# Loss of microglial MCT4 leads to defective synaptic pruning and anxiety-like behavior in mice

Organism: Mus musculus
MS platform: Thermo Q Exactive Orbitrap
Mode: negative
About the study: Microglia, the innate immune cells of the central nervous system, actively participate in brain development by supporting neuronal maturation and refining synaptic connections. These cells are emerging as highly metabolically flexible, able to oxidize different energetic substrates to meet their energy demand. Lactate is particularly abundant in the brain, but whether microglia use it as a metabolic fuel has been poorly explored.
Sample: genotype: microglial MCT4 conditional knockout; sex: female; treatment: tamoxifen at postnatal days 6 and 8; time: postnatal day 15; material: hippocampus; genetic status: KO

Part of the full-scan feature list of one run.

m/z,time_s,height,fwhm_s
115.029,135,5.1e3,9
123.066,135,4.9e3,7
117.044,135,4.8e3,8
191.093,135,4.7e3,12
197.082,135,4.6e3,7
219.088,135,4.5e3,7
99.007,135,4.1e3,7
158.071,135,9.1e3,13
201.089,135,6.0e3,13
266.116,135,5.1e3,8
130.943,135,5.0e3,6
215.104,135,3.2e3,4
106.043,137,9.9e3,5
295.228,137,6.2e3,7
92.032,137,4.7e3,4
341.174,138,4.3e4,12
377.299,138,3.0e4,61
390.301,138,2.5e4,6
121.028,138,2.5e4,10
392.319,138,1.3e4,39
404.328,138,5.0e3,17
817.578,138,3.9e3,5
407.265,138,7.9e4,24
425.185,138,6.7e4,17
403.288,138,4.9e4,16
387.293,138,4.4e4,38
449.294,138,2.7e4,20
465.306,138,1.8e4,44
765.524,138,1.8e4,30
446.242,138,1.7e4,15
738.508,138,1.5e4,9
363.184,138,1.4e4,10
379.243,138,8.3e3,5
611.329,138,6.9e3,20
93.027,138,6.7e3,5
509.261,138,6.0e3,7
116.933,138,5.7e3,6
406.306,138,5.4e3,11
429.213,138,4.6e3,13
597.367,138,4.5e3,15
819.594,138,3.1e3,8
157.051,139,8.5e4,15
172.062,139,3.8e4,15
169.051,139,2.1e4,4
343.170,139,1.9e4,4
183.067,139,1.4e4,4
211.073,139,1.4e4,4
133.039,139,1.3e4,5
213.052,139,1.1e4,12
225.052,139,1.0e4,4
189.077,139,1.0e4,16
181.051,139,1.0e4,5
106.036,139,1.0e4,5
188.093,139,9.5e3,11
172.051,139,7.6e3,6
786.507,139,7.6e3,4
106.016,139,6.7e3,4
123.038,139,6.6e3,15
622.541,139,6.5e3,8
202.036,139,6.3e3,14
481.301,139,6.2e3,43
229.084,139,5.6e3,9
134.054,139,5.6e3,24
203.093,139,4.1e3,3
598.497,139,4.1e3,8
136.890,139,8.7e4,4
470.260,139,4.0e4,5
255.233,139,4.0e4,26
128.011,139,2.9e4,4
140.024,139,2.0e4,5
299.259,139,1.7e4,3
184.025,139,1.5e4,4
180.032,139,1.3e4,3
223.073,139,1.0e4,5
125.899,139,7.0e3,7
381.260,139,5.5e3,7
362.285,139,5.2e3,5
191.057,139,4.7e3,5
171.138,139,4.7e3,7
155.070,139,4.6e3,15
677.448,139,4.2e3,4
169.086,139,3.6e3,3
137.891,140,6.9e3,3
236.971,140,5.0e3,39
167.035,140,2.1e4,4
132.030,140,1.9e4,4
156.056,140,1.7e4,17
129.032,140,1.6e4,4
169.014,140,1.4e4,6
199.037,140,8.9e3,4
155.022,140,8.0e3,4
238.084,140,7.0e3,7
199.061,140,5.4e3,30
119.035,141,1.3e4,4
225.185,142,5.2e4,3
299.201,142,3.7e4,1
178.061,142,4.2e3,5
113.034,142,3.8e3,4
769.502,142,2.0e4,3
795.518,142,8.2e3,3
779.515,142,4.3e3,4
85.003,142,3.8e3,4
409.262,142,3.8e3,4
152.045,142,3.0e3,2
445.238,143,6.0e4,22
121.028,143,4.0e4,15
124.006,143,2.5e4,19
219.175,143,8.4e3,6
130.943,143,5.4e3,9
115.075,143,5.4e3,45
227.092,143,4.6e3,5
147.945,143,4.0e3,11
243.123,143,4.0e3,10
259.118,143,3.4e3,5
345.155,143,3.2e3,5
372.293,143,2.7e3,3
301.217,143,5.4e4,2
239.059,143,4.7e4,2
165.040,143,1.7e4,3
223.118,143,3.4e3,3
251.201,144,1.6e4,2
437.290,145,4.1e4,2
524.278,145,1.6e4,5
423.271,145,1.2e4,23
480.309,145,1.1e4,16
221.081,145,4.6e3,7
462.351,145,4.0e3,4
273.098,145,3.8e3,5
172.957,145,2.9e3,3
213.185,145,5.9e4,2
389.335,145,4.9e4,69
389.330,145,3.1e4,12
361.278,145,2.6e4,37
297.243,145,1.9e4,3
97.328,145,1.9e4,66
116.933,145,6.0e3,5
226.996,145,4.8e3,6
159.938,145,4.4e3,10
185.117,145,4.0e3,4
243.087,145,3.6e3,9
443.257,145,3.4e3,4
127.075,145,3.0e3,7
93.824,145,2.5e3,5
554.346,146,2.6e4,16
187.097,146,1.8e4,4
158.035,146,1.2e4,4
373.277,146,8.7e3,53
390.332,146,7.9e3,5
612.385,146,6.7e3,53
375.313,146,4.4e3,10
315.145,146,4.4e3,5
405.285,146,4.1e3,4
217.108,146,3.3e3,5
437.290,147,5.4e4,2
552.273,147,3.8e4,3
155.035,147,2.1e4,3
540.330,147,7.8e3,10
527.253,147,7.4e3,42
842.543,147,3.7e3,6
101.059,147,3.2e3,6
251.201,147,3.9e4,2
612.330,147,3.4e3,5
277.217,148,8.5e4,2
363.210,148,7.9e4,2
171.102,148,4.7e4,2
157.122,148,2.4e4,4
125.899,148,7.8e3,6
160.934,148,4.8e3,3
207.011,148,3.3e3,4
389.098,148,3.2e3,3
137.023,148,3.3e3,7
239.201,149,2.8e4,3
157.086,150,1.5e4,3
850.559,150,6.3e3,15
171.138,150,5.8e3,22
743.542,150,3.3e3,5
500.278,150,2.1e4,3
777.548,150,5.9e3,34
125.059,150,3.2e3,4
462.351,150,2.8e3,4
746.513,151,6.1e4,24
389.283,151,5.2e4,57
790.562,151,5.0e4,22
392.308,151,4.4e4,67
377.290,151,3.3e4,69
842.583,151,1.0e4,42
276.029,151,9.3e3,10
125.899,151,8.1e3,6
555.349,151,7.9e3,16
835.532,151,7.5e3,10
375.273,151,6.5e3,10
521.390,151,6.0e3,12
827.563,151,6.0e3,11
579.357,151,5.9e3,12
393.286,151,5.2e3,9
425.267,151,4.9e3,8
127.896,151,4.8e3,28
301.129,151,3.7e3,5
136.990,151,3.1e3,5
878.496,151,3.1e3,5
